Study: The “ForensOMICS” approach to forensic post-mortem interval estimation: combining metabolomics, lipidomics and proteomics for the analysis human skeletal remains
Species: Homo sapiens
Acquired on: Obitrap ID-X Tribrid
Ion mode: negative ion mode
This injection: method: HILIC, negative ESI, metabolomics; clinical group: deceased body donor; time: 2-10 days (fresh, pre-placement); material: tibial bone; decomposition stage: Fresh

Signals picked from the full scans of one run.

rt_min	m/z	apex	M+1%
2.11	625.520	4.6e4	-
2.11	815.437	3.1e4	-
2.11	655.464	3.0e4	-
2.12	417.284	1.5e5	24
2.12	660.516	1.1e5	41
2.12	509.331	6.6e4	-
2.12	742.459	4.7e4	-
2.12	819.449	4.6e4	61
2.12	385.238	3.5e4	-
2.12	896.263	3.3e4	-
2.13	713.472	6.3e4	60
2.13	430.218	3.8e4	-
2.13	419.218	3.1e4	-
2.13	441.283	3.0e4	-
2.14	366.299	1.0e5	26
2.14	497.202	1.0e5	23
2.14	509.176	8.2e4	-
2.14	671.544	7.6e4	39
2.14	572.210	7.5e4	-
2.14	474.243	5.0e4	-
2.14	416.316	5.0e4	-
2.14	894.456	4.5e4	-
2.14	427.200	4.0e4	-
2.14	887.436	3.7e4	52
2.14	352.284	3.3e4	-
2.14	542.230	3.2e4	-
2.15	670.541	9.5e4	-
2.15	395.261	9.1e4	37
2.15	481.351	8.2e4	35
2.15	662.990	7.2e4	-
2.15	961.440	5.4e4	-
2.15	728.503	4.5e4	50
2.15	381.310	4.0e4	-
2.15	827.448	3.2e4	72
2.15	523.319	3.0e4	-
2.16	639.194	1.3e5	31
2.16	616.985	1.2e5	19
2.16	415.316	1.0e5	-
2.16	565.189	7.3e4	43
2.16	557.350	6.4e4	-
2.16	467.299	6.4e4	-
2.16	526.354	6.3e4	-
2.16	701.163	3.7e4	-
2.16	512.297	3.4e4	-
2.17	392.315	1.3e5	26
2.17	707.181	1.0e5	29
2.17	775.168	6.7e4	-
2.17	633.177	5.9e4	-
2.17	588.328	4.0e4	-
2.17	645.151	3.8e4	-
2.17	843.154	3.8e4	-
2.17	1029.427	3.2e4	-
2.17	713.138	3.0e4	-
2.18	659.115	7.2e4	-
2.18	577.163	5.0e4	-
2.18	538.313	4.0e4	-
2.18	583.117	4.0e4	-
2.18	465.320	3.7e4	-
2.19	373.043	1.4e5	36
2.19	375.288	5.6e4	-
2.19	682.003	5.3e4	-
2.19	811.454	4.4e4	71
2.19	685.362	4.2e4	36
2.19	669.398	4.1e4	-
2.19	649.011	3.7e4	-
2.19	743.602	3.3e4	-
2.19	769.151	3.2e4	-
2.19	365.234	3.0e4	-
2.19	661.115	3.0e4	-
2.20	651.472	6.9e4	39
2.20	419.300	5.0e4	-
2.20	407.326	3.5e4	-
2.20	740.975	3.2e4	-
2.20	707.390	3.2e4	-
2.21	443.351	4.6e4	-
2.21	671.413	3.3e4	55
2.21	605.334	3.0e4	-
2.22	400.907	5.9e4	-
2.22	560.346	3.0e4	-
2.23	588.895	1.1e5	-
2.23	468.894	7.5e4	-
2.23	395.242	7.1e4	-
2.23	536.882	6.8e4	-
2.23	375.165	5.6e4	24
2.23	656.882	4.8e4	-
2.23	831.396	4.1e4	-
2.23	734.410	4.0e4	-
2.23	510.879	4.0e4	-
2.23	374.905	3.9e4	-
2.23	578.866	3.7e4	-
2.24	715.002	1.6e5	-
2.24	394.294	1.5e5	31
2.24	730.997	1.2e5	-
2.24	357.299	6.6e4	22
2.24	604.869	5.6e4	-
2.24	480.307	4.9e4	-
2.24	407.242	4.5e4	27
2.24	412.121	3.5e4	-
2.24	717.419	3.4e4	40
2.25	564.328	1.0e5	34
2.25	582.878	6.0e4	-
2.26	650.865	4.0e4	-
2.26	672.856	3.5e4	-
2.27	445.258	6.8e4	33
2.27	730.327	6.0e4	-
2.27	611.486	4.7e4	43
2.27	666.981	4.5e4	-
2.27	469.911	3.4e4	-
2.27	747.575	3.3e4	68
2.27	354.299	3.2e4	-
2.28	559.344	7.9e4	-
2.28	633.489	5.7e4	42
2.28	530.368	5.0e4	51
2.28	726.385	4.8e4	-
2.28	380.315	4.4e4	-
2.28	662.507	3.5e4	98
2.28	401.923	3.0e4	-
2.28	509.333	7.2e4	-
2.28	517.297	4.5e4	-
2.28	370.294	4.0e4	-
2.28	443.299	3.7e4	-
2.28	429.156	3.3e4	-
2.29	958.563	3.6e4	-
2.31	772.374	7.1e4	70
2.31	428.315	5.4e4	34
2.31	661.150	3.1e4	-
2.32	427.156	9.3e4	29
2.32	677.452	7.3e4	-
2.32	442.892	5.1e4	-
2.32	497.346	5.0e4	44
2.32	940.629	4.5e4	69
2.32	701.551	3.9e4	54
2.32	585.324	3.6e4	53
2.32	731.329	3.2e4	-
2.32	729.137	3.2e4	-
2.33	463.205	1.0e5	28
2.33	584.321	5.4e4	-
2.33	469.315	5.0e4	38
2.33	599.180	4.1e4	-
2.33	353.304	3.8e4	-
2.33	368.315	3.5e4	-
2.33	667.167	3.1e4	-
2.34	507.119	8.4e4	38
2.34	531.193	3.8e4	-
2.34	735.155	3.6e4	-
2.34	457.189	3.1e4	-
2.35	780.994	3.2e4	-
2.36	377.141	1.1e5	31
2.36	450.261	3.2e4	-
2.37	457.315	6.5e4	34
2.37	391.250	5.7e4	24
2.37	476.276	3.1e4	-
2.38	653.403	1.2e5	48
2.38	523.362	7.8e4	34
2.38	609.489	4.6e4	57
2.38	455.335	3.6e4	-
2.40	718.414	1.3e5	46
2.40	812.277	5.8e4	42
2.40	880.264	4.0e4	-
2.40	657.136	3.7e4	-
2.41	744.290	1.2e5	27
2.41	695.471	1.0e5	50
2.41	394.330	9.9e4	-
2.41	733.133	7.7e4	55
2.41	480.307	5.5e4	26
2.41	530.300	3.8e4	-
2.41	592.290	3.8e4	-
2.42	815.401	7.3e4	45
2.42	379.320	6.2e4	-
2.42	447.090	3.7e4	-
2.42	682.257	3.5e4	-
2.42	370.159	3.3e4	-
2.43	421.103	4.0e4	-
2.43	444.351	3.8e4	-
2.43	740.435	3.8e4	-
2.44	916.630	1.1e5	76
2.44	361.273	9.3e4	35
2.44	388.208	9.2e4	-
2.44	679.531	7.9e4	-
2.44	493.068	7.8e4	43
2.44	416.281	7.6e4	-
2.44	874.583	7.3e4	73
2.44	452.311	7.1e4	-
2.44	959.657	6.7e4	-
2.44	798.562	6.5e4	-
2.44	769.410	6.0e4	45
2.44	490.280	4.7e4	-
2.44	560.321	4.6e4	-
2.44	684.337	3.7e4	-
2.44	735.133	3.5e4	-
2.44	419.106	3.4e4	-
2.44	401.162	3.3e4	-
2.45	677.552	1.4e5	53
2.45	501.176	7.5e4	-
2.45	643.167	6.6e4	-
2.45	642.375	6.0e4	-
2.45	684.423	5.4e4	-
2.45	467.335	4.8e4	-
2.45	711.155	4.8e4	-
2.45	520.263	4.5e4	-
2.45	651.472	4.2e4	-
2.45	779.142	4.2e4	-
2.45	705.138	4.0e4	-
2.45	395.112	3.0e4	-
2.45	492.307	3.0e4	-
2.46	433.189	1.4e5	21
2.46	443.347	8.6e4	-
2.46	697.440	7.4e4	42
2.46	663.500	6.8e4	-
2.46	802.544	6.4e4	67
2.46	551.379	6.2e4	-
2.46	507.193	6.2e4	-
2.46	612.263	5.4e4	-
2.46	702.318	5.3e4	-
2.46	664.504	5.2e4	-
2.46	663.534	5.0e4	61
2.46	377.248	4.3e4	-
2.46	530.326	3.9e4	-
2.46	807.426	3.9e4	-
2.46	713.471	3.6e4	-
2.46	543.337	3.4e4	-
2.46	447.134	3.1e4	-
2.46	690.391	3.0e4	-
2.46	537.199	3.0e4	-
2.47	634.332	1.3e5	33
2.47	497.346	8.7e4	-
2.47	569.163	7.8e4	-
2.47	637.150	6.6e4	-
2.47	575.180	5.8e4	-
2.47	421.128	5.7e4	-
2.47	675.387	4.5e4	56
2.47	451.341	3.9e4	-
2.47	615.351	3.9e4	-
2.47	689.391	3.6e4	-
2.47	441.193	3.3e4	-
2.47	451.161	3.3e4	-
2.47	464.833	3.0e4	-
2.48	891.522	8.2e4	76
2.48	546.279	6.2e4	-
2.48	471.330	5.3e4	-
2.48	640.378	4.9e4	-
2.48	422.129	3.5e4	-
2.48	827.568	3.3e4	-
2.49	557.455	7.1e4	-
2.49	949.766	3.5e4	-
2.49	495.181	3.1e4	-
2.50	562.248	1.1e5	41
2.50	466.300	7.7e4	-
2.50	507.440	6.6e4	-
2.50	372.115	6.4e4	-
2.50	585.489	6.1e4	-
2.50	371.245	4.3e4	-
2.50	669.184	4.1e4	-
2.50	527.192	4.0e4	-
2.50	605.439	3.1e4	-
2.51	439.282	1.2e5	-
2.51	483.326	1.1e5	-
2.51	355.320	1.1e5	-
2.51	395.264	1.0e5	-
2.51	628.383	9.1e4	-
2.51	1009.585	7.0e4	53
2.51	655.468	6.7e4	-
2.51	592.360	5.8e4	-
2.51	459.204	4.8e4	-
2.51	586.492	3.8e4	-
2.51	942.646	3.8e4	67
2.51	614.266	3.1e4	-
2.52	365.224	1.1e5	24
2.52	683.420	1.1e5	-
2.52	409.255	1.0e5	30
2.52	465.221	9.4e4	38
2.52	509.350	8.6e4	-
2.52	482.331	7.4e4	-
2.52	606.322	4.5e4	-
2.52	409.290	4.3e4	-
2.52	396.257	4.0e4	-
2.52	367.085	3.9e4	-
2.52	559.305	3.8e4	-
2.52	900.601	3.6e4	-
2.52	697.485	3.0e4	-
2.53	380.270	1.5e5	-
2.53	733.560	1.2e5	64
2.53	533.455	1.0e5	-
2.53	375.255	8.0e4	-
2.53	577.394	7.8e4	38
2.53	447.310	6.8e4	46
2.53	703.568	5.5e4	-
2.53	474.332	5.4e4	-
2.53	534.282	5.2e4	-
2.53	749.477	4.6e4	47
2.53	382.277	4.6e4	-
2.53	403.250	4.4e4	-
2.53	533.209	4.4e4	-
2.53	595.179	3.3e4	-
2.53	407.315	3.0e4	-
2.53	976.786	3.0e4	-
2.54	420.321	1.5e5	-
2.54	480.341	9.7e4	27
2.54	689.515	9.5e4	56
2.54	469.127	9.2e4	-
2.54	437.238	9.2e4	-
2.54	731.438	9.1e4	-
2.54	359.261	7.9e4	-
2.54	631.468	7.6e4	46
2.54	468.342	6.8e4	-
2.54	463.325	5.7e4	-
2.54	719.469	5.5e4	-
2.54	828.562	5.2e4	75
2.54	477.176	4.9e4	-
2.54	473.253	4.5e4	-
2.54	413.325	4.4e4	-
2.54	502.327	4.2e4	-
2.54	619.168	4.1e4	-
2.54	542.293	3.9e4	-
2.54	537.377	3.6e4	-
2.54	498.350	3.5e4	-
2.54	685.548	3.1e4	-
2.55	392.279	1.2e5	34
2.55	622.416	1.0e5	47
2.55	485.346	8.7e4	-
2.55	370.242	8.5e4	-
2.55	660.308	8.4e4	-
2.55	474.156	7.8e4	-
2.55	471.157	7.0e4	-
2.55	409.342	6.4e4	-
2.55	475.155	6.3e4	-
2.55	365.130	6.3e4	-
2.55	707.470	5.6e4	-
2.55	700.622	5.5e4	-
2.55	469.350	4.9e4	-
2.55	601.396	4.8e4	-
2.55	805.526	4.6e4	-
2.55	473.155	4.4e4	-
2.55	749.126	4.3e4	-
2.55	475.308	4.1e4	-
2.55	453.924	3.6e4	-
2.55	588.835	3.6e4	-
2.55	502.268	3.3e4	-
2.56	387.285	1.6e5	-
2.56	592.321	1.3e5	39
2.56	526.865	1.3e5	-
2.56	433.330	1.3e5	42
2.56	477.156	1.2e5	-
2.56	578.368	1.1e5	48
2.56	506.358	9.5e4	44
2.56	492.276	8.0e4	-
2.56	406.344	6.2e4	-
2.56	395.289	6.0e4	-
2.56	804.521	5.4e4	-
2.56	653.552	5.3e4	-
2.56	479.158	4.9e4	-
2.56	892.631	4.9e4	61
2.56	463.281	4.9e4	-
2.56	464.311	4.7e4	-
2.56	873.734	4.7e4	-
2.56	477.357	4.6e4	-
2.56	644.380	4.5e4	-
2.56	382.330	4.5e4	-
2.56	725.481	4.2e4	-
2.56	448.145	4.2e4	-
2.56	676.462	3.8e4	-
2.56	718.363	3.5e4	-
2.56	694.430	3.4e4	-
2.56	736.374	3.2e4	-
2.56	590.448	3.2e4	-
2.57	415.206	1.3e5	-
2.57	363.264	1.3e5	-
2.57	763.573	1.2e5	60
2.57	642.393	1.2e5	55
2.57	455.248	1.2e5	32
2.57	505.334	1.1e5	32
2.57	650.607	1.1e5	37
2.57	805.620	9.6e4	65
2.57	422.111	9.4e4	-
2.57	603.410	8.8e4	48
2.57	511.362	8.7e4	51
2.57	409.189	8.3e4	28
2.57	545.163	8.2e4	-
2.57	807.657	7.6e4	-
2.57	649.437	7.5e4	63
2.57	721.485	7.5e4	-
2.57	512.175	7.4e4	-
2.57	1115.034	6.9e4	-
2.57	572.341	6.8e4	-
2.57	778.545	6.4e4	-
2.57	476.156	6.3e4	-
2.57	830.536	5.7e4	56
2.57	612.390	5.6e4	60
2.57	733.485	5.5e4	-
2.57	612.298	5.3e4	-
2.57	498.304	5.2e4	-
2.57	748.647	5.0e4	76
2.57	709.485	4.9e4	50
2.57	687.155	4.7e4	-
2.57	551.181	4.6e4	-
2.57	465.168	4.6e4	50
2.57	417.284	4.5e4	-
2.57	586.357	4.4e4	-
2.57	351.082	4.2e4	-
2.57	858.572	4.1e4	-
